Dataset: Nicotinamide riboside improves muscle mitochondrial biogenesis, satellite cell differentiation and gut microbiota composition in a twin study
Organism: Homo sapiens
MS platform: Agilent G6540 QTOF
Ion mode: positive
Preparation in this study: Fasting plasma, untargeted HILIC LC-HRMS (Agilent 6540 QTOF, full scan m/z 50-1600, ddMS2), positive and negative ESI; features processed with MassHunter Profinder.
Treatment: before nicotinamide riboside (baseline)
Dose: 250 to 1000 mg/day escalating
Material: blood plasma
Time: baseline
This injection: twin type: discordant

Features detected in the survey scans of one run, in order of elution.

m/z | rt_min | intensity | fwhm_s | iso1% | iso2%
358.092 | 2.58 | 8.6e2 | 4 | - | -
272.232 | 2.58 | 7.5e2 | 4 | - | -
277.081 | 2.58 | 5.0e2 | 3 | - | -
454.394 | 2.58 | 4.5e2 | 5 | - | -
265.114 | 2.58 | 4.2e2 | 6 | - | -
266.103 | 2.58 | 4.1e2 | 4 | - | -
122.081 | 2.59 | 1.5e3 | 9 | - | -
259.013 | 2.59 | 1.3e3 | 5 | - | -
279.170 | 2.59 | 1.2e3 | 4 | - | -
382.381 | 2.59 | 1.0e3 | 12 | - | -
359.124 | 2.59 | 9.3e2 | 13 | - | -
162.127 | 2.59 | 5.9e2 | 5 | - | -
283.176 | 2.59 | 5.7e2 | 18 | - | -
497.343 | 2.59 | 5.1e2 | 19 | - | -
679.510 | 2.59 | 5.0e2 | 58 | - | -
665.462 | 2.59 | 4.6e2 | 20 | - | -
133.076 | 2.59 | 4.2e2 | 6 | - | -
409.371 | 2.60 | 8.8e2 | 20 | - | -
288.088 | 2.60 | 5.3e2 | 6 | - | -
408.331 | 2.60 | 5.3e2 | 6 | - | -
708.495 | 2.60 | 5.0e2 | 38 | - | -
300.041 | 2.60 | 3.9e2 | 4 | - | -
302.198 | 2.61 | 9.9e2 | 5 | - | -
425.366 | 2.61 | 9.2e2 | 12 | - | -
386.123 | 2.61 | 7.6e2 | 12 | - | -
710.206 | 2.61 | 5.3e2 | 24 | - | -
251.155 | 2.61 | 4.3e2 | 9 | - | -
157.133 | 2.62 | 6.9e2 | 11 | - | -
237.231 | 2.62 | 6.5e2 | 4 | - | -
153.137 | 2.62 | 5.5e2 | 8 | - | -
243.210 | 2.62 | 5.0e2 | 2 | - | -
325.198 | 2.62 | 4.8e2 | 5 | - | -
131.163 | 2.62 | 4.4e2 | 12 | - | -
364.342 | 2.63 | 1.8e3 | 46 | - | -
242.224 | 2.63 | 5.8e2 | 4 | - | -
280.238 | 2.63 | 4.7e2 | 7 | - | -
672.525 | 2.63 | 4.4e2 | 46 | - | -
408.179 | 2.63 | 4.4e2 | 15 | - | -
428.336 | 2.64 | 9.7e2 | 18 | - | -
707.490 | 2.64 | 9.3e2 | 29 | - | -
257.223 | 2.64 | 5.1e2 | 6 | - | -
319.285 | 2.64 | 4.6e2 | 18 | - | -
156.113 | 2.64 | 4.4e2 | 28 | - | -
644.494 | 2.65 | 8.3e2 | 46 | - | -
282.278 | 2.65 | 7.9e2 | 4 | - | -
223.216 | 2.65 | 4.3e2 | 18 | - | -
782.574 | 2.65 | 4.2e2 | 7 | - | -
123.055 | 2.65 | 4.1e2 | 7 | - | -
339.345 | 2.66 | 1.4e3 | 38 | - | -
218.137 | 2.66 | 7.6e2 | 4 | - | -
226.127 | 2.66 | 7.4e2 | 4 | - | -
497.421 | 2.66 | 6.4e2 | 4 | - | -
391.282 | 2.66 | 6.0e2 | 9 | - | -
364.142 | 2.66 | 4.5e2 | 10 | - | -
209.103 | 2.67 | 1.4e3 | 4 | - | -
231.084 | 2.67 | 8.8e2 | 4 | - | -
213.196 | 2.67 | 6.1e2 | 12 | - | -
212.090 | 2.67 | 4.4e2 | 3 | - | -
227.174 | 2.68 | 1.5e3 | 46 | - | -
469.393 | 2.68 | 9.8e2 | 103 | - | -
243.136 | 2.68 | 6.3e2 | 19 | - | -
147.984 | 2.68 | 4.1e2 | 5 | - | -
242.221 | 2.69 | 7.0e2 | 6 | - | -
299.138 | 2.69 | 6.5e2 | 7 | - | -
213.142 | 2.69 | 4.5e2 | 9 | - | -
521.166 | 2.69 | 4.2e2 | 5 | - | -
659.511 | 2.70 | 4.9e2 | 24 | - | -
288.087 | 2.70 | 4.2e2 | 10 | - | -
372.274 | 2.70 | 4.0e2 | 16 | - | -
199.129 | 2.71 | 6.2e2 | 10 | - | -
210.161 | 2.71 | 5.7e2 | 7 | - | -
347.317 | 2.71 | 4.9e2 | 7 | - | -
572.458 | 2.71 | 4.1e2 | 8 | - | -
537.535 | 2.72 | 1.2e3 | 106 | - | -
218.142 | 2.72 | 6.0e2 | 5 | - | -
277.199 | 2.72 | 4.6e2 | 6 | - | -
660.371 | 2.73 | 5.8e2 | 3 | - | -
601.470 | 2.73 | 5.3e2 | 48 | - | -
226.179 | 2.74 | 7.1e2 | 7 | - | -
150.127 | 2.74 | 5.2e2 | 15 | - | -
522.351 | 2.74 | 4.6e2 | 10 | - | -
192.101 | 2.75 | 9.6e2 | 2 | - | -
266.222 | 2.75 | 7.7e2 | 20 | - | -
114.055 | 2.75 | 7.1e2 | 5 | - | -
167.154 | 2.75 | 4.7e2 | 9 | - | -
422.347 | 2.75 | 4.5e2 | 47 | - | -
682.358 | 2.75 | 4.4e2 | 4 | - | -
105.041 | 2.76 | 6.1e2 | 9 | - | -
396.359 | 2.76 | 5.1e2 | 12 | - | -
336.318 | 2.77 | 7.8e2 | 12 | 37 | -
90.935 | 2.77 | 5.5e2 | 5 | - | -
274.016 | 2.78 | 9.8e2 | 7 | - | -
119.089 | 2.78 | 6.4e2 | 10 | - | -
334.135 | 2.78 | 5.7e2 | 11 | - | -
282.280 | 2.78 | 5.0e2 | 11 | - | -
318.193 | 2.79 | 6.6e2 | 5 | - | -
309.301 | 2.80 | 5.4e2 | 5 | - | -
300.202 | 2.80 | 4.5e2 | 6 | - | -
111.055 | 2.80 | 4.4e2 | 17 | - | -
164.128 | 2.80 | 4.1e2 | 4 | - | -
